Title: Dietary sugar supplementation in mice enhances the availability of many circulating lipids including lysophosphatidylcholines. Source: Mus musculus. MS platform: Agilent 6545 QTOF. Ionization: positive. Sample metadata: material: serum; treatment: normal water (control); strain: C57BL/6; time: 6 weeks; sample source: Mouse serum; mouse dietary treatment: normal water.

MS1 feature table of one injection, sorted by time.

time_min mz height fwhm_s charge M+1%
23.10 986.7 3.3e2 5 - -
23.11 943.8 1.1e3 12 - -
23.12 882.8 1.5e3 16 1 66
23.12 926.8 9.0e2 12 1 67
23.12 874.8 5.5e2 9 - -
23.12 880.7 5.2e2 5 1 77
23.12 892.7 3.5e2 3 - -
23.13 1022.8 9.8e2 5 1 77
23.13 1010.7 5.5e2 19 - -
23.13 941.7 1.4e3 16 1 69
23.13 1019.9 9.1e2 2 - -
23.13 904.7 4.0e2 7 - -
23.13 937.8 3.4e2 5 - -
23.14 977.8 1.3e3 3 - -
23.15 283.3 7.3e2 8 - -
23.15 806.7 6.1e2 9 1 78
23.15 1159.3 3.6e2 3 - -
23.15 912.8 3.0e2 7 - -
23.16 1128.3 1.9e3 4 1 99
23.16 956.9 1.6e3 14 - -
23.16 575.5 1.1e3 5 1 50
23.16 975.8 7.4e2 3 - -
23.16 1155.3 6.5e2 5 1 107
23.16 962.8 5.6e2 17 1 67
23.17 994.9 8.8e2 8 - -
23.17 1003.9 5.9e2 6 - -
23.17 961.8 4.9e2 6 - -
23.18 876.8 3.7e2 6 - -
23.18 944.9 3.5e2 8 - -
23.18 832.7 8.3e2 8 - -
23.18 1008.9 3.4e2 3 - -
23.19 1002.9 8.4e2 6 - -
23.19 766.7 5.0e2 3 1 70
23.19 1066.9 3.2e2 6 - -
23.20 967.7 1.1e3 7 - -
23.20 1020.9 3.2e2 2 - -
23.21 833.7 5.1e2 11 - -
23.21 682.6 5.0e2 6 1 68
23.21 988.8 3.6e2 5 - -
23.21 370.4 3.0e2 4 - -
23.21 903.8 2.9e2 4 - -
23.22 1042.9 1.4e3 8 1 73
23.22 1056.9 5.3e2 9 1 86
23.23 752.7 1.5e3 6 1 52
23.23 1036.7 4.7e2 6 1 70
23.23 700.6 4.0e2 4 - -
23.23 770.7 5.3e2 6 1 49
23.25 977.8 9.1e2 7 - -
23.25 913.7 4.3e2 11 - -
23.25 918.7 3.9e2 2 - -
23.26 863.7 8.8e2 4 1 53
23.26 501.4 5.8e2 11 - -
23.26 849.7 4.8e2 4 - -
23.26 515.4 4.6e2 8 - -
23.26 939.7 3.5e2 9 - -
23.27 889.7 6.4e2 4 - -
23.27 487.4 2.9e2 3 - -
23.28 738.6 9.2e2 7 1 47
23.28 440.4 3.6e2 9 - -
23.28 838.8 3.5e2 3 - -
23.28 284.3 3.2e2 3 - -
23.29 996.8 1.3e3 3 - -
23.29 979.9 9.0e2 10 - -
23.29 986.7 7.7e2 7 - -
23.29 768.7 5.2e2 10 - -
23.30 794.7 1.4e3 7 1 63
23.30 283.3 8.3e2 9 - -
23.30 832.7 8.2e2 3 - -
23.30 864.8 7.3e2 7 1 73
23.30 959.7 5.2e2 5 1 60
23.31 938.8 5.4e2 6 1 55
23.31 1000.8 5.4e2 15 - -
23.31 1012.7 5.0e2 13 - -
23.32 905.8 5.0e2 2 - -
23.32 987.7 4.8e2 8 - -
23.32 961.8 4.2e2 2 - -
23.33 952.8 1.3e3 7 1 70
23.33 998.8 1.6e3 8 1 80
23.33 943.7 1.2e3 8 1 61
23.33 917.7 1.1e3 7 - -
23.33 995.7 5.3e2 6 1 70
23.33 1013.7 3.8e2 5 - -
23.33 1034.9 3.8e2 5 - -
23.33 623.5 3.5e2 2 - -
23.34 969.7 5.7e2 16 - -
23.34 760.5 4.4e2 102 - -
23.34 826.7 4.3e2 4 - -
23.35 904.8 1.2e3 6 - -
23.35 963.8 3.8e2 9 - -
23.35 965.8 3.1e2 4 - -
23.36 960.8 8.3e2 6 1 77
23.37 825.7 6.2e2 4 - -
23.38 549.5 5.5e2 2 - -
23.38 823.8 3.8e2 3 - -
23.38 1231.3 7.3e2 5 1 63
23.38 903.8 4.6e2 5 - -
23.39 876.8 1.9e3 2 - -
23.39 1203.3 1.7e3 4 1 102
23.39 850.8 4.8e2 3 - -
23.40 1202.3 1.4e3 4 - -
23.40 1229.3 5.3e2 4 1 106
23.40 856.7 4.8e2 5 - -
23.41 920.8 8.5e2 6 - -
23.41 573.5 5.3e2 5 - -
23.41 935.9 3.5e2 2 - -
23.41 1056.9 3.2e2 4 - -
23.42 893.7 1.3e3 6 1 62
23.43 914.8 8.2e2 8 1 64
23.43 599.5 2.1e3 5 1 37
23.43 855.7 6.2e2 6 - -
23.43 934.9 4.9e2 5 - -
23.43 602.5 4.8e2 6 - -
23.44 440.4 4.0e2 34 - -
23.46 601.5 8.6e2 7 - -
23.46 996.9 4.1e2 3 - -
23.47 955.9 9.0e2 4 - -
23.47 906.8 4.8e2 8 - -
23.47 578.5 2.8e2 4 - -
23.47 936.8 1.4e3 2 - -
23.48 963.8 3.9e2 2 - -
23.49 714.6 4.2e2 6 - -
23.49 748.5 3.5e2 9 - -
23.49 429.4 3.5e2 13 - -
23.50 936.8 1.9e3 2 1 70
23.50 369.4 5.9e2 8 - -
23.50 577.5 5.6e2 11 - -
23.50 964.8 4.7e2 4 - -
23.50 1004.9 4.4e2 7 1 66
23.50 782.7 4.4e2 9 - -
23.50 836.7 4.3e2 4 - -
23.51 878.8 7.2e2 7 1 57
23.51 963.8 4.1e2 2 - -
23.52 808.7 1.1e3 7 1 55
23.52 952.8 1.0e3 3 - -
23.52 283.3 7.8e2 6 - -
23.53 1044.9 1.1e3 7 1 66
23.53 1012.7 4.3e2 5 1 65
23.53 1059.9 3.6e2 4 - -
23.54 962.7 4.2e2 12 - -
23.54 1038.7 3.7e2 2 - -
23.54 478.4 3.6e2 6 - -
23.55 839.7 7.2e2 5 1 57
23.56 501.4 5.4e2 10 - -
23.56 528.6 5.3e2 4 - -
23.56 1001.8 3.8e2 7 - -
23.57 865.7 1.6e3 4 1 56
23.57 979.8 7.0e2 5 - -
23.57 1058.9 4.9e2 5 - -
23.57 892.7 8.4e2 6 - -
23.57 972.9 4.0e2 7 - -
23.58 1307.4 4.0e2 4 - -
23.59 996.9 1.9e3 3 1 25
23.59 1277.4 1.2e3 5 1 100
23.59 1276.4 8.8e2 5 - -
23.59 1303.4 5.8e2 5 1 118
23.61 487.4 3.2e2 10 - -
23.62 913.8 1.5e3 7 - -
23.62 891.7 1.2e3 6 - -
23.62 919.7 6.8e2 5 - -
23.62 972.9 3.8e2 2 - -
23.62 515.4 3.8e2 12 - -
23.62 963.8 2.8e2 5 - -
23.62 980.8 8.1e2 4 1 69
23.62 988.7 4.6e2 11 1 96
23.62 955.9 4.3e2 5 - -
23.62 429.4 3.0e2 7 - -
23.63 1035.9 6.3e2 9 - -
23.63 1014.7 3.8e2 5 - -
23.64 936.8 2.1e3 9 1 73
23.64 912.8 1.8e3 7 - -
23.64 1021.9 1.7e3 7 1 48
23.64 945.7 9.1e2 5 - -
23.64 686.6 7.9e2 5 - -
23.64 687.6 5.7e2 4 - -
23.64 765.6 4.2e2 43 - -
23.64 961.7 3.2e2 3 - -
23.65 980.9 1.0e3 2 - -
23.65 283.3 9.3e2 4 - -
23.65 672.4 3.5e2 3 - -
23.66 866.8 9.8e2 5 1 61
23.66 880.8 4.5e2 4 - -
23.66 987.7 4.0e2 4 - -
23.67 796.7 1.8e3 5 1 50
23.67 1157.0 1.1e3 4 1 70
23.67 827.7 9.5e2 3 1 57
23.67 965.8 3.6e2 5 - -
23.67 908.9 3.3e2 2 - -
23.68 1055.9 8.2e2 4 1 61
23.68 367.3 5.4e2 3 - -
23.68 869.7 3.9e2 4 - -
23.69 962.8 9.5e2 7 1 67
23.69 549.5 4.3e2 3 - -
23.70 922.9 4.0e2 5 - -
23.72 551.5 6.8e2 5 - -
23.72 857.8 5.3e2 4 - -
23.73 905.8 8.3e2 6 - -
23.74 973.9 1.9e3 3 - -
23.74 916.8 1.1e3 6 1 50
23.74 895.7 1.1e3 8 1 65
23.74 883.8 2.8e2 5 - -
23.75 578.5 7.7e2 6 - -
23.76 1422.5 3.3e2 2 - -
23.77 1352.4 1.5e3 4 1 79
23.77 1350.4 9.9e2 4 1 107
23.77 947.7 6.7e2 8 - -
23.77 921.7 8.0e2 7 - -
23.77 438.4 2.8e2 3 - -
23.78 836.8 1.1e3 2 - -
23.78 1377.4 3.8e2 2 1 136
23.78 937.9 3.1e2 3 - -
23.79 987.9 8.3e2 6 - -
23.79 700.6 5.4e2 6 1 48
23.80 810.7 1.6e3 4 - -
23.80 964.7 6.4e2 5 1 66
23.81 990.7 5.1e2 4 1 72
23.82 1046.9 5.1e2 8 1 83
23.83 810.8 1.9e3 2 1 57
23.83 955.8 1.5e3 4 1 69
23.83 880.8 1.1e3 5 - -
23.83 1034.9 8.2e2 5 1 72
23.83 938.8 7.9e2 15 1 83
23.84 906.8 1.9e3 6 1 55
23.84 841.7 6.9e2 4 1 56
23.84 515.4 6.1e2 6 - -
23.85 864.8 1.5e3 3 - -
23.85 283.3 9.1e2 6 - -
23.85 1002.8 5.6e2 6 - -
23.85 748.5 4.5e2 26 - -
23.85 1000.0 3.5e2 4 - -
23.86 981.8 3.6e2 5 - -
23.86 815.7 3.6e2 3 - -
23.86 792.6 3.2e2 9 - -
23.87 867.7 1.8e3 6 1 63
23.87 919.9 3.0e2 2 - -
23.88 284.3 4.5e2 30 - -
23.88 487.4 3.9e2 12 - -
23.89 726.6 2.0e3 6 1 64
23.89 381.4 9.8e2 6 1 27
23.89 662.6 8.7e2 5 1 63
23.89 1453.4 5.1e2 2 1 70
23.89 731.6 4.5e2 3 - -
23.89 529.4 4.3e2 9 - -
23.90 367.3 2.0e3 5 1 26
23.91 515.4 5.4e2 2 - -
23.91 225.2 3.1e2 11 - -
23.91 1424.4 6.8e2 4 1 133
23.91 1036.9 5.9e2 6 1 83
23.92 283.3 9.5e2 6 - -
23.92 940.8 7.0e2 7 1 67
23.92 484.4 4.4e2 36 - -
23.92 778.5 3.8e2 3 - -
23.92 1048.9 3.6e2 3 - -
23.92 1495.5 3.5e2 3 1 143
23.93 1022.9 1.5e3 10 1 68
23.93 1364.1 1.1e3 4 1 107
23.94 709.5 1.3e3 6 1 58
23.94 303.2 8.4e2 5 - -
23.94 1039.9 4.7e2 4 1 72
23.95 478.4 3.1e2 5 - -
23.96 949.9 1.1e3 2 - -
23.96 910.8 4.2e2 5 - -
23.96 923.9 9.8e2 3 - -
23.96 964.8 4.4e2 7 - -
23.97 880.8 9.7e2 2 - -
23.98 858.8 8.7e2 5 1 71
23.98 829.7 7.3e2 4 1 54
23.99 897.7 8.8e2 4 1 56
23.99 966.8 3.6e2 4 - -
23.99 919.8 3.0e2 4 - -
24.00 700.5 3.1e2 7 - -
24.01 551.5 7.5e2 5 - -
24.01 990.8 3.7e2 5 - -
24.01 906.8 1.1e3 7 - -
24.01 255.2 5.8e2 7 - -
24.02 603.5 1.3e3 5 1 46
24.02 740.6 3.6e2 4 - -
24.02 429.4 3.4e2 7 - -
24.03 249.3 4.4e2 6 - -
24.03 936.6 3.0e2 3 - -
24.04 1498.4 6.0e2 4 1 140
24.04 248.2 5.2e2 7 - -
24.04 743.6 3.8e2 6 - -
24.04 202.2 3.4e2 5 - -
24.05 259.2 1.9e3 6 1 26
24.05 233.2 1.5e3 6 - -
24.05 151.1 8.8e2 7 - -
24.05 187.1 6.7e2 7 - -
24.05 864.7 4.9e2 4 - -
24.05 173.1 4.7e2 10 - -
24.06 189.2 1.6e3 12 1 19
24.06 193.2 1.5e3 6 - -
24.06 285.3 6.3e2 6 - -
24.06 150.1 6.1e2 6 - -
24.06 203.2 2.0e3 7 - -
24.06 229.2 1.9e3 6 1 25
24.06 219.2 1.7e3 6 - -
24.06 165.2 1.4e3 6 - -
24.06 273.3 1.2e3 6 - -
24.06 205.2 1.1e3 8 - -
24.06 1500.4 9.9e2 4 1 87
24.06 313.3 9.6e2 6 - -
24.06 934.8 9.4e2 6 - -
24.06 245.2 8.7e2 6 - -
24.06 221.2 8.2e2 6 - -
24.06 722.6 6.3e2 4 - -
24.06 288.3 5.3e2 6 - -
24.06 1065.9 4.0e2 5 1 87
24.07 247.2 2.1e3 6 - -
24.07 201.2 1.7e3 7 - -
24.07 217.2 1.7e3 7 1 20
24.07 742.6 1.4e3 7 - -
24.07 931.8 8.0e2 8 - -
24.07 676.6 7.9e2 7 - -
24.07 216.2 5.6e2 5 - -
24.07 1416.2 4.9e2 5 - -
24.07 770.7 4.4e2 5 - -
24.07 271.2 4.3e2 5 - -
24.08 1012.9 1.6e3 7 1 69
24.08 954.9 1.5e3 7 1 64
24.08 329.2 1.0e3 6 - -
24.08 784.7 7.8e2 6 1 65
24.08 159.1 7.6e2 6 - -
24.08 299.3 5.0e2 10 - -
24.08 798.7 4.5e2 4 - -
24.08 756.7 3.6e2 6 - -
24.09 515.4 5.3e2 17 - -
24.09 225.2 3.7e2 8 - -
24.09 487.4 3.1e2 2 - -
24.09 980.7 2.9e2 19 - -
24.10 908.8 1.3e3 5 1 66
24.10 952.8 1.2e3 5 - -
24.10 978.9 9.2e2 6 - -
24.10 933.8 7.7e2 9 - -
24.10 151.1 7.4e2 2 - -
24.10 1024.9 6.6e2 7 1 76
24.10 1417.2 5.1e2 6 - -
24.11 735.5 1.7e3 7 1 50
24.11 1022.9 5.8e2 4 1 63
24.11 804.6 4.7e2 3 - -
24.11 940.8 5.1e2 5 1 83
24.11 677.6 3.9e2 5 - -
24.11 777.5 3.4e2 3 - -
24.12 952.8 1.3e3 2 - -
24.12 1036.9 2.8e2 3 - -
24.13 858.8 7.0e2 5 1 58
24.13 979.9 6.3e2 7 1 70
24.13 884.8 5.6e2 12 1 72
24.13 923.9 4.4e2 6 - -
24.13 832.7 3.8e2 2 - -
24.13 700.4 3.1e2 5 - -
24.14 936.9 8.2e2 4 - -
24.14 638.6 6.9e2 4 - -
24.14 1004.9 4.5e2 10 - -
24.14 748.5 3.3e2 10 - -
24.15 707.6 7.9e2 3 1 47
24.15 869.8 5.6e2 3 - -
24.15 1316.1 1.3e3 2 1 112
24.15 367.3 1.2e3 8 1 32
24.15 647.6 9.0e2 4 1 42
24.15 895.8 9.0e2 4 1 64
24.15 501.4 7.5e2 8 - -
24.15 1001.9 4.9e2 9 - -
24.15 1015.9 4.8e2 4 1 86
24.15 944.9 3.4e2 6 - -
24.16 1342.1 1.4e3 2 1 91
24.16 733.6 9.7e2 2 1 38
24.16 284.3 3.7e2 5 - -
24.16 1005.9 3.4e2 6 - -
24.17 942.9 8.8e2 9 - -
24.17 616.5 6.0e2 19 - -
24.18 211.2 4.1e2 7 - -
24.19 163.1 1.4e3 2 - -
24.20 1573.4 8.5e2 5 1 111
24.20 943.9 6.6e2 8 - -
24.20 327.3 7.2e2 6 - -
24.20 1572.4 5.2e2 4 - -
24.20 731.6 4.8e2 7 - -
24.20 792.6 3.4e2 11 - -
24.21 256.3 8.1e2 3 - -
24.21 808.8 3.1e2 2 - -
24.22 207.2 2.0e3 6 1 19
24.22 313.3 1.8e3 7 1 34
24.22 285.3 1.4e3 5 - -
24.22 299.3 1.2e3 6 - -
24.22 760.7 8.6e2 8 1 51
24.22 241.2 7.6e2 5 - -
24.22 395.4 4.6e2 6 - -
24.22 529.5 4.2e2 8 - -
24.23 159.1 1.5e3 6 - -
24.23 150.1 1.2e3 6 - -
24.23 173.1 1.1e3 6 - -
24.23 191.2 9.5e2 6 - -
24.23 663.5 4.9e2 11 - -
24.23 732.6 4.5e2 10 - -
24.23 301.3 4.2e2 6 - -
24.23 1363.2 4.1e2 2 1 90
24.24 834.8 2.0e3 5 1 57
24.24 235.2 1.8e3 6 1 19
24.24 187.1 1.5e3 6 - -
24.24 255.2 8.5e2 6 - -
